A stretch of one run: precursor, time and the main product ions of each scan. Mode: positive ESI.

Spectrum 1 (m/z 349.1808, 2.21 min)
strong (>30%): 185.0818 287.0498 349.1804
medium (5-30%): 148.0686 165.0865 178.0664 186.0861 190.9958 205.9302 223.0272 228.0433 229.0592 253.9192 272.0722 305.0622 305.1421 321.1381 332.1983

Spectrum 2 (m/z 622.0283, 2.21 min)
strong (>30%): 539.9968 622.0226
medium (5-30%): 168.9819 182.9680 268.9820 325.0334 357.0934 393.9572 433.9267 456.0016 495.0786 515.1133 524.9426 540.0293 558.0065 564.2296 587.9498 590.4496

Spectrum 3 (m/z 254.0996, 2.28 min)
strong (>30%): 98.9873 116.9963 131.0641 134.9760 147.0277 151.0984 158.9925 172.0965 178.0319 185.0149 208.0726 210.0187 211.0557 219.2075 220.0590 223.0612 235.1799 254.0982

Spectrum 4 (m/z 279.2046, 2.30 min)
strong (>30%): 119.0491 191.1295 268.0671 279.2043
medium (5-30%): 120.0503 140.9823 142.9998 181.0475 185.0743 190.1260 192.1348 207.0518 208.0554 211.0530 213.9322 218.9338 253.0391 277.0716

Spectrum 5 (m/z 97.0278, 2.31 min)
strong (>30%): 86.0024 87.0028 88.5245

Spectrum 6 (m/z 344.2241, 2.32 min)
strong (>30%): 133.0843 185.0785 327.1998
medium (5-30%): 87.0435 125.0607 129.0461 153.0536 155.0552 183.0351 197.0816 199.0553 257.0905 261.0636 263.1420 304.0765 309.1592 329.1754 338.1819

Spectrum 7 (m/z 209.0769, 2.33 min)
strong (>30%): 124.0853 132.0606 137.0558 139.9830 141.9730 156.0007 160.0621 166.1174 166.9898 167.9719 204.0172 209.0807
medium (5-30%): 121.9705 125.9859 151.9989 158.1936 184.9709 191.1252

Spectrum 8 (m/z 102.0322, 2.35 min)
strong (>30%): 79.0169 88.0218 97.0262 100.0337
medium (5-30%): 75.0109 80.0165 84.9572 88.9139 90.9995 97.0053
weak (<5%): 86.9619

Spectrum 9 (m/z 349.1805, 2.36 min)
strong (>30%): 349.1801
medium (5-30%): 153.0505 154.0549 185.0815 186.0823
weak (<5%): 103.0353 151.0322 181.0847 189.0086 197.0658 199.0580 225.0623 243.0009 249.0915 262.0745 273.0663 290.0212 310.0441

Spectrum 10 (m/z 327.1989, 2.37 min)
strong (>30%): 85.1012 104.0813 107.0864 133.0823 134.8834 143.0457 147.0420 168.0396 177.1121 184.0747 195.1193 221.1335 241.0091 244.0465 275.1352 276.8774 285.2676 327.1982

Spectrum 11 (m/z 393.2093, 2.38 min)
strong (>30%): 393.2072
medium (5-30%): 149.0304 190.1227 201.0461 213.0140 226.9603 234.8817 288.8746 329.0309 329.1535 346.0549 347.1913 352.0090 352.1694 369.6865 373.2310 376.1288 391.2228

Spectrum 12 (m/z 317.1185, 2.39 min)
strong (>30%): 167.0647 172.0867 181.0471 187.1109 195.0641 197.0813 207.9604 209.0819 217.0078 225.0324 237.1029 239.0777 245.8138 251.1478 263.1086 273.9506 281.1086 297.9226

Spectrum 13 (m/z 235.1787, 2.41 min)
strong (>30%): 119.0479 235.1788
medium (5-30%): 91.0528 120.0511 190.1202 191.1205 192.1424
weak (<5%): 86.0960 165.0018 177.0063 177.1015 189.0439 207.0495 211.0567

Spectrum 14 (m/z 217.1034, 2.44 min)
strong (>30%): 87.0415 129.9758 147.0779 155.1003 157.0276 158.0796 164.0433 165.1090 172.0343 183.1046 194.9424 199.9957 217.1031
medium (5-30%): 117.9916 147.9545 162.1158 173.1287 190.0182

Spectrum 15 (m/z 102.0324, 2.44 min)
strong (>30%): 79.0170 88.0215
medium (5-30%): 80.0181 84.9581 88.0628 97.0274 97.9906

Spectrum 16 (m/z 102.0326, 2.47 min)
strong (>30%): 79.0141 84.9580 88.0229 97.0266
medium (5-30%): 94.9366

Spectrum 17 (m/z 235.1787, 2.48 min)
strong (>30%): 119.0485 235.1786
medium (5-30%): 190.1205
weak (<5%): 91.0531 120.0516 191.1244 192.1367 193.1395 222.0764

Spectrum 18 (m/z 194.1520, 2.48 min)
strong (>30%): 105.0681 194.1520
medium (5-30%): 89.0598 106.0717 124.0540 134.0647 136.9368 152.0206 154.0769 161.8172 167.9723 168.9710 169.9762 169.9960 170.9642 171.9653

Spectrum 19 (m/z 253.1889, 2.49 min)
strong (>30%): 99.0424 100.0819 119.0476 135.9730 172.0950 179.1100 179.8905 181.1272 184.0474 202.0676 213.0756 235.1783 253.1896
medium (5-30%): 120.0565 168.0909 199.1026 212.0051 232.0652

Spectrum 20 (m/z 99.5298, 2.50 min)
strong (>30%): 79.0146 80.9903 88.0212 91.0220 94.1304 96.0069 97.0275

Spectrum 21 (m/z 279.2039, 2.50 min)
strong (>30%): 119.0482 191.1281 279.2041
medium (5-30%): 86.0951 91.0618 111.1252 118.0431 143.0691 149.0284 190.1203 192.1310 201.0456 239.0279 246.0658 255.0694 256.0506 263.2081 277.2238

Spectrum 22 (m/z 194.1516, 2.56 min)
strong (>30%): 105.0682 194.1519
medium (5-30%): 84.9598 106.0681 107.9602 120.0476 142.0270 146.9355 147.0729 151.9616 152.9532 160.0640 169.9750 170.9703 173.0134 175.0952 175.9126 182.0191

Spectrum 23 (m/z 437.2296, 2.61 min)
strong (>30%): 437.2287
medium (5-30%): 91.0540 109.0265 119.0474 135.1184 163.0329 172.1147 246.0715 263.2078 305.1061 315.8705 322.8056 355.6611 363.1163 382.9789 383.0256 389.0805 417.8736

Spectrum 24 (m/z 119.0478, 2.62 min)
strong (>30%): 91.0577 107.0180 119.0473
medium (5-30%): 92.0585 97.0283

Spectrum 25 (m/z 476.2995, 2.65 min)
strong (>30%): 115.0468 149.0369 181.0437 190.9973 217.0889 232.0221 235.1213 235.1793 240.1199 241.0759 254.0822 267.0858 296.1155 428.1533 435.0594 459.2743 460.2873 476.2971

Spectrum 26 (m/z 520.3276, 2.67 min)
strong (>30%): 89.0561 134.0874 191.1320 209.1483 269.0553 307.1404 309.1822 313.1592 357.2077 379.0556 444.4192 498.8872 498.9893 503.2980 504.2985 507.4941 510.0283 520.3286

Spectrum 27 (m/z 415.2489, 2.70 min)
strong (>30%): 89.0576 133.0848 177.1118 415.2515
medium (5-30%): 78.9667 86.0922 162.0950 178.1263 183.0798 221.1365 235.0543 265.1638 277.0613 313.0957 313.2013 370.9779 371.2305 397.1693

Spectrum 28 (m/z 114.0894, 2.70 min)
strong (>30%): 114.0895
medium (5-30%): 93.5072 97.0635

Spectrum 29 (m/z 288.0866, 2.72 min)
strong (>30%): 114.1126 119.0464 125.9944 190.1207 205.0626 220.0961 242.9938 246.0467 247.0249 267.0860 288.0860
medium (5-30%): 120.0475 158.9314 208.1347 220.1168 243.0434 266.0764 270.1686

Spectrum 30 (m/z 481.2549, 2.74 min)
strong (>30%): 481.2570
medium (5-30%): 103.0369 126.0926 137.0585 172.0965 186.1106 197.0755 198.0234 218.0421 222.0826 237.0912 251.0964 265.0849 299.1306 309.1437 309.1717 431.0422 475.0655

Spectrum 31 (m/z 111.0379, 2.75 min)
strong (>30%): 88.0239 97.0068 99.0129

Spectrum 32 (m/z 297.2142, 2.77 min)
strong (>30%): 97.0634 119.0451 124.0778 127.0775 140.9812 151.0679 199.0696 209.0933 211.0714 232.0309 239.2485 241.0864 257.0256 267.0854 279.1311 279.2012 281.1674 288.1231

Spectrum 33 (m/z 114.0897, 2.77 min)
strong (>30%): 114.0901
medium (5-30%): 95.9306 96.0806 102.0201 102.0422 103.0125

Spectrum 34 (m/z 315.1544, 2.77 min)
strong (>30%): 137.9804 149.0576 199.0680 200.1382 211.0686 245.0275 247.0225 273.1139 279.1348 297.1460 298.1818
medium (5-30%): 102.0602 116.9846 172.0910 221.1174 258.1259 273.0646 281.0779

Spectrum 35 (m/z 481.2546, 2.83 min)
strong (>30%): 481.2569
medium (5-30%): 123.0435 133.0806 139.0357 172.1013 198.0762 205.0222 243.1087 244.0605 250.1076 268.1139 280.3069 301.0346 305.1049 307.1581 395.1229 434.9923 446.0586

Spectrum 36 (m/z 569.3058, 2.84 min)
strong (>30%): 569.3104
medium (5-30%): 133.1036 151.9832 169.0417 219.0991 244.1195 259.1393 262.1115 307.1040 310.0673 321.1248 329.0560 330.2200 337.1530 357.0454 497.9940 507.9012 545.0378

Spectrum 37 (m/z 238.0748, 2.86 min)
strong (>30%): 123.0417 169.0444 189.0900 222.1113 230.1051 238.0731
medium (5-30%): 85.1041 95.0600 138.0548 159.0836 166.0544 172.0859 176.1094 198.0533 203.0565 219.0959 221.1218 233.0641

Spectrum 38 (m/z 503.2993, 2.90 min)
strong (>30%): 89.0602 133.0826 177.1109 181.0470 267.1631 268.1031 503.3009
medium (5-30%): 177.1401 188.8760 223.1499 266.1631 301.0963 309.0414 327.2149 338.9694 363.0584 459.2746 490.0923

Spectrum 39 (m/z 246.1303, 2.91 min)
strong (>30%): 97.0750 122.1057 130.0826 158.9209 172.0924 186.1080 186.1264 197.0392 200.1323 206.0139 246.1332
medium (5-30%): 87.0411 89.0220 149.0875 177.0210 203.1220 220.9871 222.9598

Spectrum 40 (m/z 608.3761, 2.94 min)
strong (>30%): 89.0633 117.0555 131.0835 133.0840 256.0504 289.0990 320.9608 347.1333 367.1818 373.0555 432.9709 496.0789 521.0505 546.1056 552.3398 591.3456 608.3712
medium (5-30%): 221.0758

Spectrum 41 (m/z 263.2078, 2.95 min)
strong (>30%): 190.1202 263.2086
medium (5-30%): 162.0887 191.1233
weak (<5%): 119.0461

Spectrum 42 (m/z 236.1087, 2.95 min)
strong (>30%): 159.0636
medium (5-30%): 97.0259 113.0631 121.9649 144.9554 162.0563 162.0867 175.9431 177.0207 191.1008 197.0417 207.0135 217.0791 219.1025 220.0891 224.0800 224.1157 227.9567

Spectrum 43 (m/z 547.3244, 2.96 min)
strong (>30%): 133.0823 177.1107 545.1966 547.3218
medium (5-30%): 135.0993 177.9743 178.1160 195.1263 206.8991 221.1396 283.1700 307.1111 370.0272 397.1042 399.0598 423.1145 429.0199 503.2999

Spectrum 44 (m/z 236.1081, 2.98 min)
strong (>30%): 159.0629 162.0660 173.1270 201.0438 206.8871 236.1075
medium (5-30%): 86.0962 91.0515 119.0401 125.9890 158.9929 160.0777 175.0708 177.1605 185.1612 190.1149 211.1209 228.1753

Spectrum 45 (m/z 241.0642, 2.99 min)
strong (>30%): 241.0650
medium (5-30%): 95.0486 123.0406 159.0642 181.0435
weak (<5%): 115.0418 131.0899 152.0487 159.0106 169.0651 170.9159 196.0853 200.0192 222.1053 223.1155 224.1243 225.1065 229.1015

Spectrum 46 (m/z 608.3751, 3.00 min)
strong (>30%): 89.0586 133.0822 177.1082 591.3425 605.2051 608.3763
medium (5-30%): 173.1141 221.1354 245.1726 339.7887 435.9530 450.1306 532.4560 590.9544 591.4282 593.3521 606.7028 606.8546

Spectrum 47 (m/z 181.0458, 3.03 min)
strong (>30%): 107.0673 163.1286 181.0457
medium (5-30%): 86.0678 89.0558 90.0660 97.9669 139.0469 139.9792 140.9618 148.0621 153.0482 159.9711 162.0081 162.0562 163.0376 164.1335 177.0920

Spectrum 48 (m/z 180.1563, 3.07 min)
strong (>30%): 107.0678 163.1286
medium (5-30%): 89.0565 97.9865 98.9749 101.0918 112.0735 133.1120 138.9810 139.0912 139.9695 154.0580 155.9938 162.0938 163.1638 164.1324 168.0479 177.0175

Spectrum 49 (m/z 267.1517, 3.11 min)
strong (>30%): 267.1505
medium (5-30%): 95.0885 136.0593 154.1193 166.0124 169.1162 172.0869 176.0651 186.1122 189.0824 191.0990 206.0867 208.1276 210.1335 213.1270 234.0411 248.1161 249.1028

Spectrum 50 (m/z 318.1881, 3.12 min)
strong (>30%): 89.0575 90.0601 102.0671 133.0830 135.0639 151.0349 151.0764 155.0956 159.0702 164.0484 177.1079 208.1420 209.0800 227.0619 229.1428 238.0364 283.1619 316.1644

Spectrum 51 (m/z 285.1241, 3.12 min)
strong (>30%): 208.1267 285.1239
medium (5-30%): 111.0799 144.9188 145.0977 152.0506 201.0573 221.1511 225.0233 225.2142 227.1117 227.2267 237.1109 245.1033 252.0714 264.0797 269.1254 273.0689

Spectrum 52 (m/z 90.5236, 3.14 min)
strong (>30%): 79.0187 87.9927 88.0224
medium (5-30%): 88.0916

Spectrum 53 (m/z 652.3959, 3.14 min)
strong (>30%): 89.0589 133.0827 134.0861 177.1078 183.0001 208.1267 259.8227 307.1444 319.1942 385.0558 401.2811 448.2076 463.2745 511.0880 539.6812 555.3303 567.5785 623.2169

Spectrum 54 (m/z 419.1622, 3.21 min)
strong (>30%): 211.0888 230.1108
medium (5-30%): 135.0780 167.0666 205.0816 217.0809 231.1147 233.0726 235.0939 251.0325 265.0976 269.0424 330.0996 341.1148 359.1237 377.1360 383.1537 401.1655

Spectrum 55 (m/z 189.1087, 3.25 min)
strong (>30%): 171.1007 189.1096
medium (5-30%): 97.0982 98.9522 105.0742 107.0816 125.0940 126.0937 126.1094 127.1093 130.0822 153.0890 156.0433 158.0965 165.9819 167.0877 167.9738 172.0973

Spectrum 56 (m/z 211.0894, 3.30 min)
strong (>30%): 169.0550 181.0604 195.1249 211.0895
medium (5-30%): 98.9863 119.0461 121.0283 125.9851 133.9661 135.1166 160.0494 162.0021 165.0964 178.0556 186.9964 187.9928 192.9067 202.1184

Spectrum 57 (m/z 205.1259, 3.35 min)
strong (>30%): 205.1269
medium (5-30%): 119.0428 133.0267 139.9791 141.9802 144.0582 153.0572 162.0603 164.9866 170.0843 174.0693 178.0819 178.1138 179.1234 183.0724 188.0719 189.1040 190.1114

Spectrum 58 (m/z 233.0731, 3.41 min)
strong (>30%): 233.0716
medium (5-30%): 87.0404 130.0782 143.9914 144.9784 172.0902 173.1001 179.1393 201.0006 201.0908 209.1257 213.0947 215.1720
weak (<5%): 172.2171 203.1032 217.1597

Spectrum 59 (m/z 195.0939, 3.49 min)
strong (>30%): 107.0495 109.9537 110.0635 131.9714 152.9597 164.0504 170.9823 177.1488 177.1700 195.0956
medium (5-30%): 112.9924 132.0330 133.0791 135.1074 136.0705 164.9939 165.0731 173.0549

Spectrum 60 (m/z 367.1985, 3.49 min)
strong (>30%): 119.0893 158.0573 225.0494 251.1183 293.1326 367.2000
medium (5-30%): 130.0621 178.1266 188.1616 195.0941 209.7612 233.1176 251.0332 252.1306 270.0734 309.1745 365.1813 365.2332

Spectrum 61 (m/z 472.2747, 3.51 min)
strong (>30%): 133.0818 177.1033 221.1308
medium (5-30%): 89.0569 99.0762 116.0003 117.0884 155.0953 168.0982 199.1607 206.1094 230.1177 243.1452 263.1713 265.0938 276.1645 315.9966 349.8383

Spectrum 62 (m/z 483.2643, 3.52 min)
strong (>30%): 89.0577 135.0817 151.0903 186.1024 188.0988 211.0932 232.1230 277.0989 282.1336 293.0776 303.0242 348.9872 351.9909 383.1211 433.0813 458.2064 459.7611 472.2717

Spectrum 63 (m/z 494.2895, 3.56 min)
strong (>30%): 89.0575 124.0808 133.0820 167.0639 177.1064
medium (5-30%): 131.0685 134.0856 141.0906 155.0954 157.0800 205.0741 221.1246 251.1876 253.0533 323.1124 367.1158 478.2758 479.2225

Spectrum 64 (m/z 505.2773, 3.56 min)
strong (>30%): 87.0440 117.0930 133.0838 135.0874 166.0833 170.0581 220.1168 232.1174 266.0794 266.1702 304.9661 318.0540 399.1201 414.0688 417.0680 452.9920 468.2502 480.2169

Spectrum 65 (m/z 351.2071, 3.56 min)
strong (>30%): 159.9611 191.1264 351.2033
medium (5-30%): 91.0529 155.0731 167.0999 170.9953 190.1413 235.0880 270.9597 278.1543 293.1313 306.1617 314.2221 315.1685 329.0453 332.2212 349.2740

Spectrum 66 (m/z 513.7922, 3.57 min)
strong (>30%): 102.0627 117.0866 133.0853 134.0925 144.0752 155.0969 168.1037 177.1075 191.1185 194.0874 197.0764 199.1161 221.1277 232.1207 287.1387 357.1655 505.2907 511.2797

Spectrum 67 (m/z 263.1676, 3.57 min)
strong (>30%): 119.0469 190.0802 263.1691
medium (5-30%): 101.0371 150.9486 154.9812 180.0196 190.1173 191.1154 194.0399 204.0187 208.0920 215.0517 222.0526 229.0964 230.0785 246.1552 258.0010

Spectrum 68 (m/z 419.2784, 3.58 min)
strong (>30%): 119.0452 419.2771
medium (5-30%): 111.0814 116.8648 172.0965 173.0750 183.1067 190.1152 192.1282 243.1574 246.1240 249.0772 275.0258 280.0603 333.1594 346.1926 387.1417 402.1755

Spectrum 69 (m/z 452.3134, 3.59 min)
strong (>30%): 119.0430 143.0976 177.1059 261.1883 452.3162
medium (5-30%): 114.0938 155.1024 215.0604 235.0677 244.0915 262.1853 270.1252 304.9411 306.1331 339.6685 357.1159 394.0909 419.2381

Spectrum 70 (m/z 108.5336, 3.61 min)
strong (>30%): 86.0079 94.9833 97.0248

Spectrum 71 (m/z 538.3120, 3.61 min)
strong (>30%): 89.0561 133.0824 146.0906 155.0937 177.1071 199.1234 243.1482 285.1460 333.1570 507.4790 528.2977
medium (5-30%): 102.0668 157.0994 166.0806 201.2422 221.1325 485.2651 516.8044

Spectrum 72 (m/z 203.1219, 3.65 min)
strong (>30%): 121.0996 139.1071 180.0145 185.1073 203.1211
medium (5-30%): 101.0527 111.1145 111.9733 122.1015 146.0349 149.0924 161.9990 176.9732 179.0263 180.1399 181.0323 184.0866 200.0897

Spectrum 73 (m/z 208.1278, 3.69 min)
strong (>30%): 208.1280
medium (5-30%): 135.0410
weak (<5%): 84.9547 100.0731 123.0794 124.0828 125.0614 125.9768 135.0705 136.0416 138.0136 149.0590 166.9813 185.9879 187.7823 204.8317 204.9541 205.0936

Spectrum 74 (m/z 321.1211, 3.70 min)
strong (>30%): 321.1249
medium (5-30%): 96.0891 127.1018 145.0641 153.0935 166.0807 175.1089 182.9050 189.1005 192.0868 205.0793 207.9364 208.1227 226.1240 241.0600 243.1264 277.1830 319.1854

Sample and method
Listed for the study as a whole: Homo sapiens, environmental samples
Acquired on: maXis
Preparation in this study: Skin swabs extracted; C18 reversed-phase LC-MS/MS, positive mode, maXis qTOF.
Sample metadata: method: C18 reversed-phase, positive mode, maXis; material: DEET insect repellent
Study: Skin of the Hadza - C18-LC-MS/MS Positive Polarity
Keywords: food, honey, plants, environment
Repository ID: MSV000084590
